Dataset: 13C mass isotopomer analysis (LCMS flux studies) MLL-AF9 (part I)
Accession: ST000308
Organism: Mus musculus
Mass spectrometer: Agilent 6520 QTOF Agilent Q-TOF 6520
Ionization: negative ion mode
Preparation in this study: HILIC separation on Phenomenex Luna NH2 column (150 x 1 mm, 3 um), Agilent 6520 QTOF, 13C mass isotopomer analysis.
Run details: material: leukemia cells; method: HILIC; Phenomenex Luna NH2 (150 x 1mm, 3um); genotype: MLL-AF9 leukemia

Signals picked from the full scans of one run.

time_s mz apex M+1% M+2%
586 847.643 5.9e3 - -
587 247.040 1.4e4 - -
590 740.522 6.2e3 - -
591 154.061 1.4e4 - -
593 217.082 3.3e4 - -
598 256.059 5.3e3 - -
600 203.066 8.7e3 - -
600 249.033 7.7e3 - -
602 187.071 1.4e4 11 -
609 214.048 3.7e4 8 -
609 173.056 5.7e3 - -
621 135.029 1.1e4 - -
622 811.532 5.8e3 - -
624 723.514 6.9e3 - -
627 722.512 1.2e4 - -
629 810.528 1.1e4 - -
638 996.011 7.4e3 - -
641 760.512 7.3e3 - -
668 245.042 9.9e3 - -
679 141.016 1.6e4 - -
686 151.025 6.9e4 9 1
699 288.908 5.2e3 - -
700 245.042 1.8e4 - -
703 286.911 1.1e4 19 -
705 195.049 1.5e4 7 -
706 232.923 3.0e4 - -
717 308.098 2.3e4 14 -
720 786.528 1.2e4 - -
723 290.087 6.7e3 18 -
739 258.920 2.8e4 - -
741 283.067 7.5e3 15 -
742 287.051 6.0e3 - -
743 787.532 6.3e3 - -
746 267.071 6.7e3 13 -
747 259.920 5.6e3 - -
750 193.034 1.7e4 7 -
750 330.918 9.3e3 - -
751 794.547 5.7e3 - -
757 167.020 2.0e5 7 1
757 124.014 1.1e4 - -
759 173.103 1.8e4 - -
759 257.924 7.2e3 - -
765 312.907 9.7e3 29 -
765 333.060 5.1e3 - -
766 217.002 1.5e4 - -
767 208.933 1.4e4 - -
769 336.897 8.8e3 - -
772 146.866 7.1e3 - -
773 154.946 7.6e3 - -
773 144.869 7.1e3 - -
774 172.957 1.5e4 - -
774 210.931 5.8e3 16 -
780 88.040 5.8e3 - -
780 114.019 5.1e3 - -
781 132.030 2.1e5 5 1
781 115.004 1.4e4 7 -
781 287.049 1.1e4 - -
781 205.953 8.5e3 6 37
781 189.988 6.6e3 - -
785 301.064 5.3e3 13 -
789 146.045 5.7e5 6 1
789 128.034 8.5e4 7 1
789 204.003 1.7e4 9 42
789 315.080 1.5e4 15 -
789 331.047 1.2e4 14 -
790 219.969 1.1e4 - -
790 168.026 9.2e3 - -
790 129.034 5.8e3 13 -
790 353.027 5.5e3 13 -
791 102.055 6.3e3 - -
797 519.108 8.6e3 - -
808 540.052 1.4e4 21 5
810 523.076 2.0e4 19 36
817 312.907 1.0e4 - -
831 172.956 1.7e4 - -
831 210.931 7.4e3 - -
833 336.897 9.9e3 - -
835 144.868 7.8e3 - -
836 259.920 5.3e3 - -
838 286.910 8.3e3 - -
844 232.923 2.3e4 - -
844 208.933 1.7e4 - -
844 257.923 7.2e3 - -
846 154.946 9.1e3 - -
848 616.234 1.2e4 - -
851 634.244 8.9e3 - -
855 445.051 2.4e4 14 4
856 289.112 1.5e4 - -
860 168.041 4.5e4 6 1
861 218.033 1.3e4 9 38
861 242.077 5.7e3 - -
862 249.042 7.2e3 - -
867 325.031 6.3e3 - -
869 409.234 1.6e4 22 -
869 467.276 5.3e3 28 29
870 431.226 6.1e3 32 -
872 395.255 1.7e4 25 5
872 491.726 6.6e3 48 -
872 437.266 5.5e3 30 -
873 824.379 8.6e4 42 11
